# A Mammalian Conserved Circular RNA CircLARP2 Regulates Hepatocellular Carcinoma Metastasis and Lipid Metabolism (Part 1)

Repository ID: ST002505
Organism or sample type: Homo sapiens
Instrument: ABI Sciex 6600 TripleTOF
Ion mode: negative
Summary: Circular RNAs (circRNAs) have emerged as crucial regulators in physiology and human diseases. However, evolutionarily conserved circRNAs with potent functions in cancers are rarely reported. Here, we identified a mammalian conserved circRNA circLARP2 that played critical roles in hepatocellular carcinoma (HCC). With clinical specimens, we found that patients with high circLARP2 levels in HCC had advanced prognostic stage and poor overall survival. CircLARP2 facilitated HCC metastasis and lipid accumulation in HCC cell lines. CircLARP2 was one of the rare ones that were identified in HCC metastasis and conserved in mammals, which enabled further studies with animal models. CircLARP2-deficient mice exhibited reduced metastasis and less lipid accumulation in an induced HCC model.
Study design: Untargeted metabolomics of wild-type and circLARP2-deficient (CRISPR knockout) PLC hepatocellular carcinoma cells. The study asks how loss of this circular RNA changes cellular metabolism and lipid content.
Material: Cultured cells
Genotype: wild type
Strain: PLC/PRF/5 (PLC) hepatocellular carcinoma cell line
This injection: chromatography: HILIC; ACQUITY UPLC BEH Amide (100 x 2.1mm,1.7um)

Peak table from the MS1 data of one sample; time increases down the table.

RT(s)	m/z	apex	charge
328	565.012	1.0e3	-
329	99.007	5.7e3	-
329	614.985	2.4e3	-
329	401.008	2.0e3	-
329	532.983	1.9e3	-
329	362.078	1.5e3	-
329	286.971	8.5e2	-
330	291.005	3.3e3	-
330	680.963	2.3e3	-
330	263.093	2.2e3	-
330	444.084	2.1e3	-
330	368.976	1.6e3	-
330	280.076	1.5e3	-
330	682.035	1.2e3	-
330	114.056	1.2e3	-
330	230.047	1.0e3	-
330	214.072	1.0e3	-
330	814.009	1.0e3	-
330	868.927	8.8e2	-
330	246.980	5.4e3	-
330	198.073	4.3e3	-
330	217.001	4.1e3	1
330	190.017	3.7e3	-
330	825.446	2.6e3	1
330	127.002	2.0e3	-
330	154.997	1.8e3	-
330	368.970	1.7e3	-
330	233.087	1.7e3	-
330	278.066	1.6e3	-
330	143.990	1.4e3	-
330	508.963	1.2e3	-
330	119.016	9.9e2	-
330	230.043	9.9e2	-
330	360.987	9.0e2	-
330	233.154	8.5e2	-
331	190.014	3.8e3	-
331	217.037	1.7e3	-
331	691.098	1.6e3	-
331	478.991	1.5e3	-
331	130.089	1.5e3	-
331	622.068	1.4e3	-
332	556.108	4.1e3	-
332	374.039	2.7e3	-
332	609.087	2.4e3	-
332	638.121	1.8e3	-
332	146.083	1.6e3	-
332	456.044	1.5e3	-
332	487.095	1.5e3	-
332	116.072	1.4e3	-
332	202.049	1.3e3	-
332	63.962	1.1e3	-
332	538.046	9.0e2	-
332	314.984	8.6e2	-
332	219.039	5.4e3	-
332	375.009	3.2e3	-
332	403.068	1.8e3	-
332	210.038	1.8e3	-
332	225.087	1.6e3	-
332	108.013	1.1e3	-
333	322.029	6.7e3	-
333	128.034	6.5e3	-
333	291.095	3.2e3	-
333	433.057	2.8e3	-
333	78.959	2.0e3	-
333	227.101	1.6e3	-
333	229.083	1.1e3	-
333	174.992	9.0e2	-
333	71.014	8.9e2	-
334	330.129	4.4e3	-
334	113.024	3.8e3	-
334	374.095	3.7e3	-
334	159.032	1.6e3	-
334	85.031	1.3e3	-
334	492.169	1.2e3	-
334	132.064	1.2e3	-
334	405.093	1.0e3	-
334	309.130	9.2e2	-
334	364.051	6.6e3	-
334	328.123	4.3e3	-
334	333.115	4.2e3	-
334	258.069	2.5e3	-
334	447.134	2.4e3	-
334	154.063	2.4e3	-
334	505.171	1.6e3	-
334	85.029	1.3e3	-
334	172.959	1.2e3	-
334	177.040	1.2e3	-
334	87.770	1.2e3	-
334	587.179	1.2e3	-
334	670.154	1.1e3	-
334	430.157	9.8e2	-
335	394.144	4.9e3	-
335	444.172	4.8e3	-
335	307.111	2.4e3	-
335	308.095	2.0e3	-
335	476.141	1.6e3	-
335	386.098	1.3e3	-
336	457.205	5.2e3	-
336	61.018	5.0e3	-
336	223.078	4.5e3	1
